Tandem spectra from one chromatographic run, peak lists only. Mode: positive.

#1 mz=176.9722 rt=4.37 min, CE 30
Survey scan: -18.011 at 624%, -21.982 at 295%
major (> 15 %): 41.7508; 44.6504; 48.6620; 50.4565; 52.6465; 88.1771; 90.2855

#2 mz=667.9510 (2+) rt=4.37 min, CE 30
major (> 15 %): 166.1587; 184.1697; 202.1077; 284.1874; 285.1828; 302.1971; 325.7250; 359.0291; 375.7691; 385.2712; 476.3189; 476.8190; 485.2896; 517.3604; 517.8596; 567.3625; 585.3793; 667.9545; 868.5555; 869.5654; 1151.7369; 1152.7340

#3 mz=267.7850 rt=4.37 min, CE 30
major (> 15 %): 140.5215; 143.2845; 166.5182; 193.1389; 202.1083; 246.4787

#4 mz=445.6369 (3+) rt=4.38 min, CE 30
major (> 15 %): 140.4593; 202.1085; 334.7306; 438.8741; 586.4171; 1296.6664

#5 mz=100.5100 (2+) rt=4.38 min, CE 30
major (> 15 %): 59.0605; 79.0181
minor (≤ 15 %): 47.8964; 55.0178; 60.0443; 64.0456; 70.0128; 93.4005; 112.3163; 132.0389

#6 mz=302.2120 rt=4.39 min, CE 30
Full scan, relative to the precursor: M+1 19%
major (> 15 %): 302.2124
minor (≤ 15 %): 80.1474; 126.5442; 240.9673; 263.9817

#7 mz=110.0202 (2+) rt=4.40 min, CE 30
major (> 15 %): 77.9989; 87.0042; 89.5069; 98.5122; 110.0202; 113.9639; 131.9745
minor (≤ 15 %): 87.5054; 88.0044; 99.0136; 99.5124; 154.9906

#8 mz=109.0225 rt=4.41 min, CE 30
major (> 15 %): 42.0340; 77.9989; 87.0042
minor (≤ 15 %): 86.0066

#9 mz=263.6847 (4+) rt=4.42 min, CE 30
major (> 15 %): 123.1168; 135.7798; 159.1947; 193.1386; 202.1085; 249.7753; 302.1993; 985.4864

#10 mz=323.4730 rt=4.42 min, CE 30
major (> 15 %): 58.0654; 81.0700; 102.0916; 117.1501; 123.1172; 202.1082; 250.8341

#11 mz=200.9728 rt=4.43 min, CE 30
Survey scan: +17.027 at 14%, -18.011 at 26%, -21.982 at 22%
major (> 15 %): 69.9507; 114.9711; 123.9703

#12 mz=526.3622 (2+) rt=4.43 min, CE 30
major (> 15 %): 123.1165; 124.7656; 130.8730; 148.1072; 431.1534; 829.1498

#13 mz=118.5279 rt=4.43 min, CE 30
major (> 15 %): 72.0810
minor (≤ 15 %): 58.0654; 59.0731; 73.0845

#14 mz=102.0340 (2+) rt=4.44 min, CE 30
major (> 15 %): 56.9649; 70.0127; 79.0180; 81.5207; 88.0233; 90.5260; 102.0340
minor (≤ 15 %): 58.5047; 59.0605; 60.0445; 67.5101; 85.0286; 91.0279; 99.5312; 110.5418; 111.0392; 122.5473

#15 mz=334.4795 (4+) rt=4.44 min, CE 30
major (> 15 %): 152.5588; 193.1391; 202.1081; 241.0060; 302.1959; 434.9612; 491.5832

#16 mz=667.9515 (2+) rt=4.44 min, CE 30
major (> 15 %): 141.5532; 202.1096; 230.6559; 241.1290; 298.6453; 476.3180; 485.2859; 581.8777; 667.9528; 738.3467; 747.0052; 868.5447; 954.1379

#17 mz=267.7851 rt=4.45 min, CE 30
major (> 15 %): 143.0948; 160.6263; 164.5856; 177.0039; 193.1390; 202.1083

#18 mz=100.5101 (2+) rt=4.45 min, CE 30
major (> 15 %): 59.0605; 79.0181
minor (≤ 15 %): 47.7668; 56.9651; 60.0446; 70.0130; 71.4691; 74.0884; 80.2802; 83.0489; 83.0860; 88.7859; 90.6996; 91.0551; 117.7764; 188.6773; 201.2390

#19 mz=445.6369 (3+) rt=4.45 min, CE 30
major (> 15 %): 202.1085; 226.8291; 234.1805; 334.7258; 418.3006; 429.6234; 434.1680; 475.3648; 485.2902; 585.3770

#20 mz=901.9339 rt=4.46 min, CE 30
major (> 15 %): 296.1022; 525.9843; 536.3954; 778.3927; 847.2224

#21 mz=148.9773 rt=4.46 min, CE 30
major (> 15 %): 108.0449; 121.0289; 121.0393; 126.9720
minor (≤ 15 %): 40.9972

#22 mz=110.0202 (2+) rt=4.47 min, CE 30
major (> 15 %): 77.9988; 87.0041; 89.5068; 98.5122; 110.0202; 113.9638; 131.9744
minor (≤ 15 %): 87.5054; 88.0043; 99.0135; 99.5124; 154.9905

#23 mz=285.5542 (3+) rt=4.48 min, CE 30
major (> 15 %): 92.9670; 102.0917; 123.1172; 125.5633; 145.0500; 184.9076; 202.1083; 236.1945; 239.7306; 270.2811; 385.2804; 388.3094

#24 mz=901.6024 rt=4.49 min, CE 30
major (> 15 %): 246.1409; 300.6586; 368.4801; 381.8896; 576.2555; 829.2753; 854.3622; 869.5510

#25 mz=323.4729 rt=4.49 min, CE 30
major (> 15 %): 69.9049; 102.0920; 123.1171; 129.9526; 133.9145; 202.1084

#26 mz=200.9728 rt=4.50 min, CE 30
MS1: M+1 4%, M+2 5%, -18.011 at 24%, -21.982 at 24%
major (> 15 %): 71.9442; 84.0379; 102.0915; 114.9719; 184.0448

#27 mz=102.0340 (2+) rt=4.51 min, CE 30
major (> 15 %): 56.9649; 70.0127; 79.0180; 81.5207; 88.0233; 90.5260; 102.0340
minor (≤ 15 %): 58.5046; 59.0605; 60.0445; 61.0073; 67.5101; 79.5200; 85.0285; 99.0337; 99.5312; 110.5418; 111.0392; 122.5473

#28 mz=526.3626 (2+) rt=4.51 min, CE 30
major (> 15 %): 375.7622; 578.8833

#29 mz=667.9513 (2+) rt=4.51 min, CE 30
major (> 15 %): 166.1601; 184.1699; 202.1075; 284.1864; 285.1851; 302.1964; 375.7674; 376.2689; 385.2719; 386.2752; 476.3177; 476.8242; 485.2862; 517.3569; 517.8597; 585.3738; 617.9111; 667.9521; 768.4681; 868.5515; 1151.7352; 1152.7294

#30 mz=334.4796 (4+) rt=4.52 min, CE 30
major (> 15 %): 143.0959; 145.0489; 193.1396; 202.1078; 284.6814; 302.1984

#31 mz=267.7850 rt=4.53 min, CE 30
major (> 15 %): 139.7393; 143.0944; 197.2025; 202.1081; 216.5432

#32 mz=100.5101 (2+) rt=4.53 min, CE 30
major (> 15 %): 59.0605; 70.0127; 79.0181
minor (≤ 15 %): 56.9651; 57.8560; 60.0447; 61.4248; 84.3591; 86.0607; 115.6617; 153.3462; 175.8562

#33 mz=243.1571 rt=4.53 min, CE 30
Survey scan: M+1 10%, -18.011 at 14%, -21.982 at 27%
major (> 15 %): 243.1567
minor (≤ 15 %): 58.0654; 103.0149; 140.0468; 151.9278; 180.1749

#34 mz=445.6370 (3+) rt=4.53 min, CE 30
major (> 15 %): 202.1075; 272.7590; 284.1880; 284.6861; 334.7266; 363.8953; 453.5598; 1168.3596

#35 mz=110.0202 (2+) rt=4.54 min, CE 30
major (> 15 %): 77.9989; 87.0042; 89.5069; 98.5122; 110.0203; 113.9639
minor (≤ 15 %): 87.5054; 88.0043; 99.0135; 99.5124; 131.9745; 154.9906

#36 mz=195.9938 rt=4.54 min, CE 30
major (> 15 %): 92.9667; 126.9724; 131.9515; 136.0471; 153.0775
minor (≤ 15 %): 49.0305; 150.9009; 154.0814

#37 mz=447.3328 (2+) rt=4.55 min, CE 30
major (> 15 %): 122.2162; 140.1438
minor (≤ 15 %): 199.2222; 834.4448

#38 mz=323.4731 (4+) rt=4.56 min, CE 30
major (> 15 %): 143.0945; 177.8263; 193.1393; 202.1089; 256.7250; 725.1947; 745.1263; 877.4841

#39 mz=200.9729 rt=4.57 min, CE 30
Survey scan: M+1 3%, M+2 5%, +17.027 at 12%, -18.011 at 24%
major (> 15 %): 45.3361; 46.9098; 58.6411; 59.5995; 60.4831; 64.7067; 76.2549; 97.8177; 114.9716

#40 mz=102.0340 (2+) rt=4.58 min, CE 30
major (> 15 %): 56.9649; 59.0605; 70.0127; 79.0180; 81.5207; 88.0233; 90.5260; 102.0341
minor (≤ 15 %): 58.5047; 60.0445; 67.5101; 79.5200; 85.0286; 91.0280; 99.0337; 99.5313; 110.5418; 111.0392; 122.5474

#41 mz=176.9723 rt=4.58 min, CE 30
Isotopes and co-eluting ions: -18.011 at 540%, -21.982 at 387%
major (> 15 %): 102.9211; 140.9583; 166.8382

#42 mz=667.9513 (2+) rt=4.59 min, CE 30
major (> 15 %): 184.1700; 202.1080; 284.1865; 285.1833; 302.1969; 367.2609; 375.7676; 385.2720; 476.3192; 476.8185; 485.2881; 517.3532; 517.8555; 567.3636; 568.3688; 617.9055; 667.9464; 768.4667; 868.5609; 869.5568; 1151.7406; 1152.7440

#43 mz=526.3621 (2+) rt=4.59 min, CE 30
major (> 15 %): 123.1166; 126.9912; 202.1094; 230.6350; 258.6933; 375.7680; 412.7943; 529.1656; 763.8995

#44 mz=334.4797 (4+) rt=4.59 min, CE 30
major (> 15 %): 175.8131; 193.1379; 202.1077; 258.0044; 474.5490

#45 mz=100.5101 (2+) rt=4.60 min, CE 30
major (> 15 %): 59.0605; 79.0180
minor (≤ 15 %): 55.0545; 56.9651; 60.0446; 70.0129; 72.0448; 83.0858; 88.0234; 90.5260; 102.0341

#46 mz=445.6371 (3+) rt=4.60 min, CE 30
major (> 15 %): 202.1082; 334.7282; 1018.8994

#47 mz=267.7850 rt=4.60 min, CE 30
major (> 15 %): 143.0944; 193.1395; 202.1087; 216.2455

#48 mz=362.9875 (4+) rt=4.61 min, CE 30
major (> 15 %): 175.9568; 202.1083; 272.5094; 306.8860; 338.9218; 743.9780; 1003.5620; 1258.4198

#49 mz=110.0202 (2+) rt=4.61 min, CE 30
major (> 15 %): 77.9989; 87.0042; 89.5069; 98.5122; 110.0203; 113.9639
minor (≤ 15 %): 87.5055; 88.0043; 99.5124; 131.9745; 154.9905

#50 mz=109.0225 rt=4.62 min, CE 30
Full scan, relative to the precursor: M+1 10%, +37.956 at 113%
major (> 15 %): 42.0340; 77.9989; 87.0041
minor (≤ 15 %): 86.0065

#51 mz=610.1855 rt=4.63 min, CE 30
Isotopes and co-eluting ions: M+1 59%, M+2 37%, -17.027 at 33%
major (> 15 %): 73.0471; 91.0575; 98.0333; 172.0616; 239.0974; 281.0504; 285.0105; 299.0638; 355.0701; 400.9832; 418.9963; 465.7953

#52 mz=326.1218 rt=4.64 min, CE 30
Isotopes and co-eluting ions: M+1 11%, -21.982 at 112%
major (> 15 %): 68.2682; 138.7404; 294.0963; 326.1221

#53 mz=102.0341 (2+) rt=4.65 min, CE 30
major (> 15 %): 56.9649; 59.0605; 70.0127; 79.0180; 81.5207; 88.0233; 90.5260; 102.0340
minor (≤ 15 %): 58.5047; 60.0445; 67.5101; 76.5153; 85.0286; 91.0280; 99.0336; 99.5313; 110.5417; 111.0391; 122.5473

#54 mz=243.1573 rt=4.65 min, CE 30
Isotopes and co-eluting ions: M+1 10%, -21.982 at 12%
major (> 15 %): 243.1572
minor (≤ 15 %): 71.6594; 75.3517; 90.2508; 140.1437; 184.8537; 220.3679

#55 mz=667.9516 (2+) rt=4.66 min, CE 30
major (> 15 %): 184.1705; 202.1092; 268.9384; 375.4243; 385.2722; 476.3207; 476.8190; 499.4061; 669.7348; 674.1500; 776.3526

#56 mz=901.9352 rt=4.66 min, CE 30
major (> 15 %): 299.6470; 302.9666; 724.3866

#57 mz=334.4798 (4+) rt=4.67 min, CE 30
major (> 15 %): 139.2523; 148.3925; 193.1399; 202.1081; 377.9900; 607.5377

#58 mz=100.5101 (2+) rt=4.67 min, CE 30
major (> 15 %): 59.0605; 79.0181
minor (≤ 15 %): 55.0545; 56.9650; 60.0446; 70.0126; 81.5210; 88.0232; 90.5261; 102.0339

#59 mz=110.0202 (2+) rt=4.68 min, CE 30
major (> 15 %): 77.9989; 87.0041; 89.5068; 98.5122; 110.0202; 113.9639
minor (≤ 15 %): 87.5054; 88.0043; 99.0136; 99.5124; 131.9745; 154.9906

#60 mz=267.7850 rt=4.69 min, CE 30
major (> 15 %): 50.9936; 81.0702; 102.0917; 123.1165; 193.1392; 198.1607; 202.1077; 254.8691

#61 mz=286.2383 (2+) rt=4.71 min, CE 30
major (> 15 %): 62.0603; 81.0700; 102.0914; 123.1174; 145.0501; 270.2797; 388.3069; 389.3119
minor (≤ 15 %): 69.2456; 84.0805; 88.0757; 103.0955; 105.2296; 105.5745; 124.1203; 192.9883; 271.2833; 333.3987; 510.4166

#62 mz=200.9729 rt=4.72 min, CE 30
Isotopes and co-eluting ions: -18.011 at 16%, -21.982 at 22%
major (> 15 %): 55.9892; 69.2623; 80.7230; 100.2041

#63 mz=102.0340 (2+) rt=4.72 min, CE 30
major (> 15 %): 56.9649; 59.0605; 70.0127; 79.0180; 81.5207; 88.0233; 90.5260; 102.0340
minor (≤ 15 %): 58.5046; 60.0445; 67.5101; 85.0285; 91.0280; 99.5312; 110.5417; 111.0392; 122.5472

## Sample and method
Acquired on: Thermo Orbitrap Exploris 120
Sample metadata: strain: isolate A40; treatment: psychrophilic isolate inoculated, 6.5 C for 10 days; material: sterilized milk culture; method: positive ion mode; group: psychrophile; chromatography: Reversed phase; ACQUITY UPLC HSS T3 (150 x 2.1mm,1.8um)
Data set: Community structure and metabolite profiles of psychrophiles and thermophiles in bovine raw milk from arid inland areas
